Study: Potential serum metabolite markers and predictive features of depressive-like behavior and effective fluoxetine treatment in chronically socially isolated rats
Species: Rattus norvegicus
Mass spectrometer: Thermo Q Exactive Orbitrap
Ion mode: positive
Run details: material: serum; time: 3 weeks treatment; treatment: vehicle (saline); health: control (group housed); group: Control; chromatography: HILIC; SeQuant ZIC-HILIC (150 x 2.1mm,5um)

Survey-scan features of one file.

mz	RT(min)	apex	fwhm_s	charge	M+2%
143.1177	15.36	8.0e5	13	-	-
196.1532	15.36	7.5e5	13	-	-
245.0376	15.36	5.3e5	13	-	-
285.1186	15.36	3.5e5	13	-	-
210.1208	15.36	3.0e5	13	-	-
249.0447	15.36	2.8e5	13	-	-
151.0962	15.36	1.7e5	99	-	-
156.0766	15.36	1.6e5	13	-	-
124.0887	15.36	1.4e5	93	-	-
232.1026	15.36	7.9e4	13	-	-
124.0410	15.36	6.5e4	56	-	-
131.0894	15.36	6.2e4	17	-	-
247.0335	15.36	4.3e4	13	-	-
177.0463	15.36	2.0e4	53	-	-
520.5074	15.36	1.8e4	50	-	-
88.0755	15.41	1.2e6	122	-	-
130.1589	15.41	6.6e5	46	-	-
61.0398	15.41	5.0e5	46	-	-
203.1387	15.41	4.0e5	17	-	-
168.0765	15.41	2.0e5	27	-	-
260.1962	15.41	7.7e4	20	-	-
267.1712	15.41	5.3e4	109	-	-
256.1749	15.41	2.2e4	122	-	-
259.1395	15.47	1.5e5	17	-	-
133.0631	15.47	2.1e4	36	-	-
216.9223	15.47	1.8e4	33	-	-
215.1135	15.52	6.3e4	13	-	-
288.2023	15.58	3.9e5	17	-	-
202.1545	15.58	6.8e4	23	-	-
117.1020	15.58	2.5e4	53	-	-
286.1754	15.63	2.2e5	27	1	-
246.1442	15.63	2.1e5	13	-	-
196.1805	15.63	5.5e4	13	-	-
189.0730	15.63	4.8e4	103	-	-
198.1233	15.63	4.5e4	10	-	-
100.0721	15.63	2.7e4	37	-	-
145.0969	15.63	2.6e4	43	-	-
413.2652	15.63	2.0e4	23	-	-
304.1608	15.69	1.0e6	13	1	-
326.1428	15.69	8.0e4	13	-	-
60.0559	15.74	2.8e5	27	-	-
210.1208	15.74	1.9e5	20	-	-
171.1125	15.74	5.4e4	13	-	-
196.1053	15.74	4.9e4	20	-	-
172.1077	15.74	2.9e4	20	-	-
70.0651	15.80	1.7e5	20	-	-
170.1284	15.80	1.3e5	17	-	-
164.9202	15.80	6.8e4	20	-	-
153.1019	15.80	4.7e4	23	-	-
238.1111	15.80	2.9e4	33	-	-
83.0814	15.80	2.7e4	23	-	-
83.0775	15.80	2.2e4	63	-	-
203.1386	15.85	1.5e6	13	1	-
205.1178	15.85	2.6e5	13	-	-
299.1339	15.85	1.4e5	13	-	-
205.1542	15.85	8.5e4	13	-	-
239.1383	15.85	5.8e4	13	-	-
272.1598	15.85	4.5e4	20	-	-
140.1067	15.85	4.5e4	20	-	-
142.9382	15.85	3.5e4	17	-	-
307.1604	15.85	3.0e4	17	-	-
168.0652	15.85	2.5e4	119	-	-
204.1338	15.91	2.7e5	13	-	-
109.0758	15.91	1.3e5	20	-	-
214.0557	15.91	1.3e5	13	-	-
171.0895	15.91	1.2e5	17	-	-
126.1023	15.91	7.4e4	17	-	-
190.1313	15.91	5.6e4	20	-	-
273.0399	15.91	4.5e4	13	-	-
125.0838	15.91	3.9e4	13	-	-
101.0725	15.91	2.0e4	113	-	-
192.0739	15.97	6.2e5	17	-	-
119.1177	15.97	2.1e5	17	-	-
298.1364	15.97	1.6e5	17	-	-
144.1128	15.97	1.6e5	13	-	-
75.0997	15.97	1.5e5	248	-	-
208.1803	15.97	1.4e5	13	-	-
211.1160	15.97	1.1e5	23	-	-
170.0976	15.97	6.1e4	23	-	-
82.0651	15.97	2.2e4	119	-	-
126.1275	15.97	2.1e4	50	-	-
180.1017	15.97	2.0e4	119	-	-
238.1543	16.02	3.9e4	23	-	-
93.0444	16.07	6.5e5	13	-	-
138.0654	16.07	1.1e5	10	-	-
113.1071	16.07	2.9e4	56	-	-
116.0799	16.07	2.5e4	139	-	-
139.0975	16.07	2.4e4	139	-	-
127.0863	16.07	2.3e4	139	-	-
174.1122	16.07	2.2e4	136	-	-
151.0801	16.07	2.2e4	30	-	-
134.0598	16.07	2.2e4	50	-	-
164.0842	16.13	1.5e6	16	-	-
84.0806	16.13	9.1e5	76	-	-
311.1451	16.13	8.1e5	16	1	-
130.1587	16.13	6.9e5	53	-	-
164.0905	16.13	6.3e5	16	-	-
84.0572	16.13	5.7e5	63	-	-
111.0681	16.13	5.0e5	16	-	-
114.0659	16.13	4.9e5	16	-	-
